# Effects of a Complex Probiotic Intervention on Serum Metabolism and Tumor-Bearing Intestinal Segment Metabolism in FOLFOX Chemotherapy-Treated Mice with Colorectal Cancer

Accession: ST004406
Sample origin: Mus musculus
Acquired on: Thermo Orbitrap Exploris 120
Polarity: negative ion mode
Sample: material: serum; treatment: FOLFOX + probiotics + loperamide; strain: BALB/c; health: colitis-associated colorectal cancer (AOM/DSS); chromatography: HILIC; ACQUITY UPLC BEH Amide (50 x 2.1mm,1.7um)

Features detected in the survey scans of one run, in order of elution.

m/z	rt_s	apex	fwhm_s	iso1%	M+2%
994.619	41	6.0e5	4	-	-
423.164	41	5.3e5	5	-	-
1012.790	41	3.9e5	7	-	-
199.097	41	3.6e5	6	-	-
263.043	42	1.3e6	4	-	-
270.170	42	1.2e6	6	-	-
299.076	42	8.5e5	5	-	-
155.001	42	8.5e5	29	-	-
986.636	42	7.7e5	3	-	-
290.062	42	7.5e5	5	-	-
483.306	42	7.4e5	3	-	-
900.595	42	7.2e5	4	49	-
509.322	42	5.5e5	3	-	-
281.050	42	4.6e5	8	-	-
399.183	42	4.5e5	4	-	-
465.302	42	4.3e5	10	-	-
331.077	42	4.0e5	3	-	-
145.014	42	3.9e5	9	-	-
856.563	42	3.7e5	5	-	-
448.217	42	3.4e5	3	-	-
265.040	42	3.0e5	3	-	-
130.087	42	2.3e5	5	-	-
187.133	42	1.3e6	5	-	-
914.548	42	8.5e5	5	55	-
926.607	42	6.5e5	5	62	-
229.144	42	6.3e5	5	-	-
415.178	42	5.3e5	3	-	-
869.671	42	2.8e5	4	-	-
115.003	42	2.5e5	17	-	-
147.946	42	2.4e5	24	-	-
225.112	43	2.1e6	7	-	-
553.300	43	2.0e6	5	32	-
247.133	43	1.8e6	3	-	-
172.957	43	8.6e5	6	-	-
425.180	43	6.0e5	4	-	-
857.514	43	5.1e5	13	-	-
511.303	43	5.1e5	9	-	-
435.222	43	4.9e5	3	-	-
228.027	43	4.7e5	12	-	-
251.095	43	4.6e5	39	-	-
367.284	43	4.0e5	4	-	-
91.040	43	2.8e5	3	-	-
335.151	43	2.4e5	6	-	-
521.248	43	2.4e5	4	-	-
97.040	43	2.3e5	7	-	-
259.190	43	2.2e5	3	-	-
124.971	43	2.0e5	12	-	-
179.055	43	1.7e5	11	-	-
255.159	44	2.1e6	7	-	-
191.072	44	6.8e5	3	-	-
151.061	44	5.7e5	4	-	-
860.603	44	5.6e5	7	61	-
232.924	44	5.3e5	4	-	-
409.306	44	2.6e5	9	-	-
753.454	44	1.9e5	14	-	-
91.055	44	1.2e6	5	-	-
313.092	44	8.2e5	4	-	-
215.013	44	8.1e5	11	-	-
135.045	44	7.5e5	6	-	-
321.137	44	4.7e5	5	-	-
453.175	44	3.3e5	7	-	-
217.047	44	2.2e5	4	-	-
309.118	44	1.8e5	6	-	-
180.033	45	1.6e6	11	-	-
140.010	45	1.1e6	5	-	-
315.082	45	5.9e5	3	-	-
751.440	45	4.1e5	15	55	-
778.535	45	3.9e5	8	59	-
183.015	45	2.9e5	5	-	-
172.036	45	2.2e5	4	-	-
832.565	46	3.3e5	9	-	-
355.284	46	2.8e5	3	-	-
249.062	46	2.3e5	4	-	-
850.601	46	2.2e5	10	-	-
319.121	46	1.9e5	3	-	-
930.561	46	1.6e5	7	-	-
958.594	46	1.4e5	7	-	-
836.595	46	1.3e5	3	-	-
537.287	46	1.1e6	4	34	-
870.578	46	8.5e5	10	63	-
281.138	46	3.3e5	4	-	-
843.548	46	2.6e5	11	-	-
93.841	46	2.5e5	9	-	-
926.565	46	2.5e5	7	66	-
890.601	46	1.9e5	7	-	-
93.953	46	1.3e5	6	-	-
94.065	46	1.3e5	7	-	-
500.293	46	1.2e5	3	-	-
211.133	47	1.4e6	5	-	-
874.611	47	1.2e6	10	49	14
240.035	47	7.5e5	27	-	-
87.013	47	6.2e5	10	-	-
896.598	47	6.0e5	10	-	-
327.253	47	3.0e5	3	-	-
858.579	47	2.8e5	9	49	-
389.180	47	2.5e5	4	-	-
894.576	47	2.0e5	9	-	-
86.987	47	1.9e5	4	-	-
96.956	47	1.3e5	8	-	-
838.560	47	1.0e5	4	-	-
87.012	48	1.3e6	13	-	-
87.011	48	1.0e6	13	-	-
868.563	48	7.8e5	9	61	-
218.045	48	6.5e5	13	-	-
447.168	48	2.5e5	5	-	-
898.613	48	2.3e5	8	-	-
970.535	48	2.1e5	7	-	-
886.614	48	2.1e5	9	-	-
142.020	48	1.6e5	6	-	-
253.055	48	1.3e5	7	-	-
294.178	48	1.3e5	25	-	-
175.941	48	1.2e5	11	-	-
542.314	48	1.2e5	5	-	-
904.528	48	1.1e5	5	-	-
169.011	48	1.5e6	17	-	-
315.216	48	9.5e5	9	19	-
483.271	48	8.9e5	19	29	-
863.578	48	3.0e5	11	-	-
982.595	48	2.6e5	6	55	-
137.035	48	2.0e5	4	-	-
900.630	48	1.5e5	8	-	-
856.503	48	1.5e5	20	-	-
765.455	48	1.4e5	5	-	-
285.185	48	1.2e5	5	-	-
395.170	48	1.1e5	13	-	-
112.051	48	1.0e5	5	-	-
255.046	49	7.7e5	25	-	-
834.581	49	5.5e5	12	44	-
287.015	49	5.2e5	4	-	-
954.558	49	3.8e5	5	72	-
127.001	49	3.2e5	11	-	-
87.002	49	3.0e5	11	-	-
445.294	49	2.8e5	5	-	-
133.050	49	2.7e5	11	-	-
87.015	49	2.5e5	7	-	-
972.550	49	2.0e5	7	-	-
998.569	49	1.7e5	8	-	-
777.455	49	1.7e5	25	-	-
267.060	49	1.6e5	10	-	-
787.538	49	1.5e5	11	-	-
239.091	50	1.5e6	4	14	-
280.066	50	1.5e6	11	11	-
899.681	50	4.0e5	11	56	-
892.563	50	3.6e5	9	68	-
184.985	50	3.5e5	21	-	-
897.603	50	3.5e5	9	-	-
465.284	50	3.5e5	4	-	-
405.263	50	3.3e5	3	-	-
313.201	50	3.2e5	5	-	-
221.081	50	2.9e5	5	-	-
956.576	50	2.7e5	6	65	-
302.087	50	2.5e5	3	-	-
425.180	50	2.0e5	11	-	-
383.290	50	1.9e5	19	-	-
386.080	50	1.8e5	3	-	-
177.091	50	1.7e5	3	-	-
335.185	50	7.9e4	4	-	-
244.997	50	6.4e5	16	-	-
171.986	50	5.5e5	9	-	-
417.139	50	5.1e5	4	-	-
157.050	50	4.2e5	10	-	-
278.051	50	3.9e5	11	-	-
493.280	50	3.9e5	3	-	-
135.066	50	3.8e5	5	-	-
349.089	50	3.2e5	3	-	-
112.015	50	3.0e5	5	-	-
153.055	50	2.9e5	3	-	-
363.072	50	2.9e5	18	-	-
327.107	50	2.7e5	3	-	-
87.030	50	2.2e5	9	-	-
463.230	50	2.1e5	5	-	-
473.201	50	1.9e5	3	-	-
93.034	50	1.8e5	3	-	-
236.004	50	1.7e5	11	-	-
250.056	50	1.5e5	10	-	-
293.050	50	1.5e5	7	-	-
162.939	50	1.5e5	7	-	-
832.504	50	1.4e5	11	-	-
132.867	50	1.3e5	11	-	-
920.599	50	1.3e5	8	-	-
112.988	50	1.3e5	23	-	-
895.583	50	1.3e5	8	-	-
170.014	50	1.2e5	5	-	-
146.024	50	1.1e5	7	-	-
339.253	51	1.7e6	3	-	-
87.045	51	1.5e6	3	-	-
146.965	51	1.1e6	9	-	-
375.183	51	7.1e5	3	-	-
432.222	51	4.5e5	10	26	-
143.071	51	2.9e5	3	-	-
416.227	51	2.8e5	5	-	-
355.248	51	2.3e5	6	-	-
467.373	51	1.6e5	4	-	-
479.225	51	1.6e5	5	-	-
165.019	51	1.5e5	19	-	-
971.542	51	1.4e5	6	-	-
243.159	51	1.3e5	5	-	-
607.456	51	1.2e5	5	-	-
226.995	51	1.2e5	9	-	-
887.618	51	1.1e5	5	-	-
144.967	51	1.1e5	7	-	-
174.055	52	1.7e6	3	-	-
200.128	52	6.6e5	19	-	-
130.066	52	6.5e5	2	-	-
272.992	52	4.3e5	11	-	-
300.987	52	3.8e5	7	-	-
195.087	52	3.8e5	5	-	-
307.004	52	3.5e5	8	-	-
327.180	52	3.1e5	5	-	-
365.088	52	3.1e5	12	-	-
253.030	52	2.3e5	10	-	-
319.957	52	2.1e5	7	-	-
285.009	52	1.9e5	6	-	-
577.372	52	1.9e5	20	-	-
595.491	52	1.9e5	6	-	-
261.024	52	1.8e5	8	-	-
368.214	52	1.6e5	7	-	-
430.207	52	1.6e5	9	-	-
897.667	52	1.6e5	8	-	-
311.221	52	1.4e5	4	-	-
837.559	52	1.4e5	5	-	-
432.975	52	1.3e5	7	-	-
212.980	52	1.5e6	9	8	7
325.237	52	1.4e6	3	-	-
329.232	52	6.5e5	6	-	-
327.253	52	5.6e5	3	-	-
228.160	52	3.9e5	2	-	-
227.091	52	3.6e5	3	-	-
254.014	52	3.2e5	20	-	-
901.542	52	2.5e5	29	-	-
187.960	52	2.1e5	8	-	-
322.977	52	1.9e5	7	-	-
229.019	52	1.8e5	13	-	-
465.357	52	1.6e5	7	-	-
257.175	53	1.9e6	4	-	-
179.988	53	4.7e5	31	-	-
886.548	53	2.0e5	26	-	-
391.247	53	1.8e5	7	-	-
364.089	53	1.8e5	5	-	-
555.315	53	1.8e5	5	-	-
479.263	53	1.4e5	14	-	-
190.050	53	1.2e5	12	-	-
393.227	53	1.2e5	5	-	-
259.190	53	1.1e6	3	-	-
173.118	53	6.9e5	4	-	-
389.107	53	6.1e5	4	-	-
301.092	53	5.8e5	5	-	-
361.113	53	4.9e5	5	-	-
287.185	53	4.7e5	5	-	-
345.093	53	1.4e5	3	-	-
291.962	53	1.2e5	6	-	-
263.967	53	1.2e5	13	-	-
417.025	54	2.7e5	5	-	-
433.001	54	2.0e5	5	-	-
378.272	54	1.8e5	5	-	-
407.980	54	1.5e5	8	-	-
542.313	54	1.2e5	5	-	-
617.271	55	8.0e5	20	-	-
479.299	55	4.9e5	4	-	-
411.009	55	2.6e5	5	-	-
517.255	55	2.2e5	19	-	-
294.929	55	2.2e5	11	-	-
1002.590	55	2.1e5	7	-	-
162.982	55	1.6e5	22	-	-
377.159	55	1.5e5	17	-	-
1064.587	55	1.5e5	6	-	-
887.559	55	1.3e5	20	-	-
330.037	55	1.3e5	11	-	-
474.260	55	1.1e5	18	-	-
417.320	55	8.9e4	5	-	-
391.284	55	1.9e6	4	28	-
191.019	55	1.8e6	22	8	-
323.002	55	9.9e5	7	-	-
121.999	55	4.9e5	7	-	-
139.001	55	4.6e5	7	-	-
569.331	55	4.4e5	4	36	-
1009.703	55	4.2e5	6	-	-
857.091	55	2.2e5	3	-	-
172.040	55	1.9e5	11	-	-
1176.624	55	1.9e5	4	-	-
932.602	55	1.8e5	3	-	-
296.927	55	1.8e5	11	-	-
80.965	55	1.6e5	9	-	-
487.270	55	1.5e5	7	-	-
683.099	55	1.5e5	24	-	-
1007.690	55	1.3e5	7	-	-
354.118	55	1.3e5	11	-	-
411.039	55	1.3e5	6	-	-
297.152	55	1.2e5	17	-	-
996.637	55	1.1e5	3	-	-
395.031	55	1.0e5	3	-	-
106.066	55	9.9e4	3	-	-
637.071	56	2.0e6	5	23	-
154.025	56	2.0e6	7	6	-
129.019	56	1.6e6	23	7	-
669.019	56	9.7e5	5	30	23
229.143	56	6.8e5	15	-	-
297.982	56	6.5e5	9	-	-
281.088	56	6.5e5	7	-	-
533.976	56	5.7e5	7	-	-
285.963	56	5.7e5	7	-	-
978.589	56	5.0e5	7	75	-
307.083	56	4.9e5	5	-	-
980.603	56	4.8e5	7	53	-
1006.620	56	4.2e5	7	59	-
335.078	56	4.0e5	7	-	-
930.591	56	3.8e5	7	52	-
889.039	56	3.4e5	4	-	-
873.065	56	3.4e5	4	34	-
456.991	56	2.6e5	6	-	-
287.961	56	2.5e5	7	-	-
349.057	56	2.3e5	3	-	-
127.014	56	2.3e5	7	-	-
296.956	56	2.1e5	4	-	-
738.022	56	2.1e5	6	-	-
753.996	56	2.1e5	4	-	-
350.088	56	1.9e5	5	-	-
558.996	56	1.9e5	6	-	-
765.505	56	1.9e5	15	-	-
1174.610	56	1.8e5	5	80	-
972.596	56	1.8e5	3	-	-
521.032	56	1.6e5	3	-	-
331.248	56	1.4e5	6	-	-
143.034	56	1.4e5	16	-	-
128.046	56	1.1e5	8	-	-
392.005	56	1.1e5	5	-	-
821.607	56	9.6e4	9	-	-
282.008	57	1.9e6	9	8	-
518.002	57	1.2e6	7	21	11
112.985	57	8.1e5	45	-	-
502.028	57	7.6e5	7	21	-
543.022	57	6.4e5	7	14	-
527.048	57	4.8e5	6	-	-
86.024	57	3.6e5	21	-	-
618.274	57	2.7e5	17	46	-
440.059	57	2.3e5	9	-	-
254.989	57	2.2e5	9	-	-
618.953	57	1.8e5	7	67	-
383.014	57	1.4e5	7	-	-
1003.659	57	1.4e5	5	-	-
968.605	57	1.2e5	4	-	-
974.015	57	1.1e5	3	-	-
186.987	57	2.1e5	10	-	-
602.979	57	1.9e5	7	-	-
1003.592	57	1.7e5	5	-	-
1010.708	57	1.6e5	7	-	-
246.980	57	1.6e5	48	-	-
171.052	57	1.6e5	9	-	-
902.545	57	1.3e5	13	-	-
126.019	57	1.2e5	3	-	-
794.585	57	1.0e5	8	-	-
515.027	57	1.0e5	5	-	-
295.007	57	9.5e4	5	-	-
389.031	57	9.4e4	4	-	-
354.235	57	8.3e4	5	-	-
279.034	58	5.6e5	11	-	-
424.086	58	4.7e5	9	21	-
373.113	58	1.7e5	5	-	-
382.959	58	1.5e5	10	-	-
186.055	58	1.4e5	14	-	-
490.983	58	1.2e5	5	-	-
295.226	58	1.0e5	9	-	-
111.008	58	9.4e4	13	-	-
583.224	59	4.1e5	5	30	-
345.118	59	2.9e5	6	-	-
314.063	59	2.6e5	14	-	-
718.536	59	1.8e5	11	-	-
860.533	59	1.6e5	11	-	-
83.013	59	9.9e4	10	-	-
236.004	59	9.8e4	7	-	-
377.234	59	9.5e4	8	-	-
789.504	59	8.6e4	11	-	-
290.087	59	1.9e5	5	-	-
206.012	59	1.5e5	23	-	-
233.154	59	1.2e5	22	-	-
900.592	59	1.2e5	11	-	-
337.075	59	1.1e5	5	-	-
148.040	59	9.2e4	10	-	-
202.071	60	7.1e5	6	-	-
149.027	60	4.3e5	13	-	-
382.113	60	3.3e5	14	30	-
194.045	60	2.9e5	19	-	-
473.201	60	1.9e5	5	-	-
286.068	60	1.9e5	9	-	-
265.066	60	1.5e5	4	-	-
238.047	60	1.4e5	3	-	-
366.985	60	1.3e5	11	-	-
597.302	60	1.3e5	16	-	-
227.053	60	1.2e5	7	-	-
137.986	61	7.9e5	25	-	-
445.206	61	4.6e5	7	25	-
448.181	61	2.7e5	7	-	-
237.123	61	1.9e5	16	-	-
188.034	61	1.6e5	15	-	-
389.289	61	1.3e5	13	-	-
863.561	61	1.2e5	12	-	-
594.274	61	1.0e5	10	-	-
95.025	61	9.2e4	8	-	-
962.630	61	9.2e4	6	-	-
521.248	61	8.3e4	9	-	-
